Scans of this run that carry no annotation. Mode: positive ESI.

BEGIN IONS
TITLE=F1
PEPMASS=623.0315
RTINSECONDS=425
289.9434 8
331.9539 13
351.9603 9
393.9699 23
413.9775 15
415.9738 16
455.9862 21
457.9846 7
475.9923 23
477.9888 40
540.0058 100
541.0079 11
558.0171 32
623.0320 81
END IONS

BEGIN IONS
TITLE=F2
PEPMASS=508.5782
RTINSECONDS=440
197.1310 2
198.9378 2
256.2614 3
256.2932 3
264.2386 2
284.3266 5
417.2584 2
487.1301 2
506.4810 2
506.5722 3
508.5799 100
END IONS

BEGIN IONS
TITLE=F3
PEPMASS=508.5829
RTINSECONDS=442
95.0727 2
183.1062 2
204.0437 2
256.2979 4
284.3340 5
401.3097 2
492.5469 2
508.5793 100
END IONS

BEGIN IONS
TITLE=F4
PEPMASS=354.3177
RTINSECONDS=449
97.0513 8
99.0699 7
107.0793 7
109.0998 7
117.0710 15
125.0009 39
142.9575 7
149.1391 6
184.0311 11
184.0745 100
206.1882 39
206.2225 7
234.2156 8
258.8628 6
END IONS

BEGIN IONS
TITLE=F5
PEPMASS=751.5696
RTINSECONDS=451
145.9959 10
146.9818 24
164.0312 9
165.1617 7
184.0748 100
185.0772 24
189.1675 11
337.2760 9
568.5050 33
569.5012 8
692.4953 32
693.4858 10
708.4958 8
749.4258 13
END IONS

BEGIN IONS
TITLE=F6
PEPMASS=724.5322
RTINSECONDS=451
95.0912 10
121.1016 9
146.9833 21
184.0430 6
184.0754 100
335.2549 13
337.2732 53
338.2748 13
540.4813 36
541.4835 10
542.4976 7
543.4944 8
664.4694 21
665.4740 13
END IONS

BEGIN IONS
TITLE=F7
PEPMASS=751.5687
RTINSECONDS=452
120.9673 8
146.9832 15
184.0728 100
185.0771 7
216.9780 6
328.2703 7
502.3196 5
568.5067 17
569.5081 9
570.4916 7
664.4782 5
692.5008 17
693.5121 8
751.5731 8
END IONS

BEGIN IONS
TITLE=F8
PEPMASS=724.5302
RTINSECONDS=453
95.0896 10
117.0730 8
146.9825 30
184.0748 100
245.2280 12
335.2587 8
337.2747 57
338.2757 16
339.2844 11
388.2617 21
540.4766 27
541.4869 8
542.4783 8
664.4765 16
END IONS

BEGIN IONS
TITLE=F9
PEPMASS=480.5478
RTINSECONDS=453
256.3023 8
270.3119 6
299.0646 7
319.1849 5
368.9783 6
480.5485 100
END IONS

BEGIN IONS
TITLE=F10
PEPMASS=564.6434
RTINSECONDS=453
109.1045 6
115.9714 5
189.1591 6
254.2918 6
282.2766 12
300.2928 13
310.3023 8
312.3722 6
341.3925 6
380.1131 6
393.2657 7
412.8551 7
562.6377 8
564.6376 100
END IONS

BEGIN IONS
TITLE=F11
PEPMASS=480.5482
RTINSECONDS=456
182.9464 5
228.2798 5
256.2964 11
271.0230 5
284.2607 4
284.3369 6
292.2266 5
301.0656 7
308.9394 5
371.8094 9
480.5475 100
END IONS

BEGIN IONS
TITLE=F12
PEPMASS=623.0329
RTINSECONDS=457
289.9430 8
331.9531 12
351.9591 8
393.9702 22
413.9771 14
415.9721 15
455.9872 23
457.9831 7
475.9929 21
477.9884 42
540.0063 100
541.0079 13
558.0164 33
623.0325 95
END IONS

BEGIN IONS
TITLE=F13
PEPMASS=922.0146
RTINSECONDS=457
104.1128 1
123.0838 1
335.2652 1
337.2728 15
338.2709 2
602.5302 2
624.3221 1
666.6317 1
677.9871 2
692.4906 2
747.5191 1
789.9937 2
806.5464 2
922.0135 100
END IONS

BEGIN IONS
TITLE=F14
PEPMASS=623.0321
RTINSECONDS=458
289.9433 8
331.9532 13
351.9600 9
393.9698 29
413.9760 17
415.9710 13
455.9880 23
457.9852 8
475.9925 24
477.9888 42
540.0060 100
541.0059 11
558.0170 36
623.0317 92
END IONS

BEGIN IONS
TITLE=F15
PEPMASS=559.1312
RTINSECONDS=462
223.0632 5
224.0641 4
225.0439 15
226.0479 11
227.0421 12
281.0488 5
285.0095 5
286.0101 9
287.0099 7
300.0657 6
301.0588 16
356.0711 9
358.0714 10
559.1299 100
END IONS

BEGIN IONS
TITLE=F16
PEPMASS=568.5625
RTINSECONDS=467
135.1237 14
256.2654 9
264.2693 9
270.2784 23
282.2471 8
282.2810 82
286.9171 9
300.2883 100
301.2881 26
312.3242 50
313.3260 10
565.6479 65
566.5742 12
566.6475 25
END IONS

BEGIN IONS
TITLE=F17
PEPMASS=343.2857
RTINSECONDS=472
96.0820 3
109.1011 4
125.0037 13
184.0751 100
194.1930 4
206.1906 18
207.1927 5
208.2089 33
209.2123 12
234.2169 3
312.3307 3
340.3876 4
341.3043 4
341.3955 4
END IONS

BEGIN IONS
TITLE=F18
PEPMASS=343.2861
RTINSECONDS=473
125.0033 13
178.1582 3
180.1740 3
184.0740 100
185.0798 9
206.1905 14
207.1934 3
208.2061 67
209.2125 12
312.3309 5
341.3956 7
END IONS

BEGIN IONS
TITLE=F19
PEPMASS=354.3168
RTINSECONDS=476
124.9996 8
184.0743 100
185.0772 6
206.1878 9
208.2066 60
209.2113 13
312.3234 4
END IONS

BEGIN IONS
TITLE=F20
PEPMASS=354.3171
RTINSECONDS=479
117.0768 4
125.0012 17
184.0739 100
185.0768 11
206.1915 13
208.2060 54
209.2071 10
END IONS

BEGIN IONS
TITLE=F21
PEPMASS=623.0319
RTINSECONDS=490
289.9427 8
331.9544 12
351.9602 9
393.9696 24
413.9758 16
415.9722 15
455.9885 23
457.9807 7
475.9919 23
477.9887 43
540.0062 100
541.0050 14
558.0159 33
623.0328 92
END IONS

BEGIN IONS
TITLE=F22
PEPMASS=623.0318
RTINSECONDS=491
289.9414 8
331.9541 13
351.9586 10
393.9691 24
413.9767 15
415.9735 20
455.9877 22
457.9797 7
475.9923 25
477.9888 41
540.0060 100
541.0123 11
558.0158 34
623.0323 92
END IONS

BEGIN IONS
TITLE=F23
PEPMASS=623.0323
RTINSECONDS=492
289.9448 8
331.9527 11
351.9604 9
393.9698 21
413.9763 14
415.9730 13
455.9868 20
457.9862 8
475.9947 21
477.9883 39
540.0061 100
541.0109 11
558.0174 31
623.0323 89
END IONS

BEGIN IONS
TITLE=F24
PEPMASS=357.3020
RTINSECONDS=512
98.9848 6
108.0849 6
125.0007 12
166.0657 6
179.1364 7
184.0740 100
185.0765 20
186.0529 6
206.1903 25
207.1901 15
208.2089 51
209.2112 8
355.2782 24
355.4072 14
END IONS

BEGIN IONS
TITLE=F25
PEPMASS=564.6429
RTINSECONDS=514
206.9835 1
213.0132 1
282.2794 4
284.3265 1
300.2866 2
300.3260 1
310.3129 2
310.3428 1
311.3079 1
312.2992 1
327.3341 1
468.3746 1
562.6146 3
564.6423 100
END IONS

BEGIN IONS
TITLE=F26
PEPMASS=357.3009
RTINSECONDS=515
98.9864 5
178.9408 5
184.0724 100
185.0820 12
197.1150 4
200.1611 5
206.1893 21
208.2067 23
209.2112 13
253.2641 5
340.3554 5
354.4042 5
355.2861 14
355.4176 5
END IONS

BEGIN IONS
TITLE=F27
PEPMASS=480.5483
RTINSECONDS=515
107.9731 2
163.1284 2
184.8863 2
186.2302 2
227.0289 3
229.2719 2
256.2964 7
260.0775 2
328.3506 3
329.3510 2
465.2153 2
480.5482 100
END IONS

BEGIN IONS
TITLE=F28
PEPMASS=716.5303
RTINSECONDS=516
95.0910 4
109.1033 5
121.1018 4
184.0746 100
185.0782 8
206.1893 3
234.2198 12
240.2388 4
263.2370 4
337.2681 6
556.5425 5
575.5062 24
576.5372 7
577.5182 15
END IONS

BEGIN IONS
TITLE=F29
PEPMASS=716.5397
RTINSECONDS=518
109.1042 4
184.0741 100
185.0764 6
234.2181 6
306.2841 3
337.2753 3
556.5449 3
575.5125 17
576.4974 6
576.5437 4
577.5118 12
578.5188 5
END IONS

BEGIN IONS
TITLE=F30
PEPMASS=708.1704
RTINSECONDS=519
167.0557 7
184.0737 51
185.0773 11
223.0653 8
225.0585 6
285.0084 6
299.0616 8
301.0628 8
355.0710 7
356.0693 8
357.0679 13
358.0671 6
361.0252 7
708.1721 100
END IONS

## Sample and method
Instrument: maXis
Study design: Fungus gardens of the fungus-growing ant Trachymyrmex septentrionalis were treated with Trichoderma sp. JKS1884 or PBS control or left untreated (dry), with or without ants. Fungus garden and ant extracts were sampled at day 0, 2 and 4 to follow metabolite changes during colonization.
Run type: blank
Title: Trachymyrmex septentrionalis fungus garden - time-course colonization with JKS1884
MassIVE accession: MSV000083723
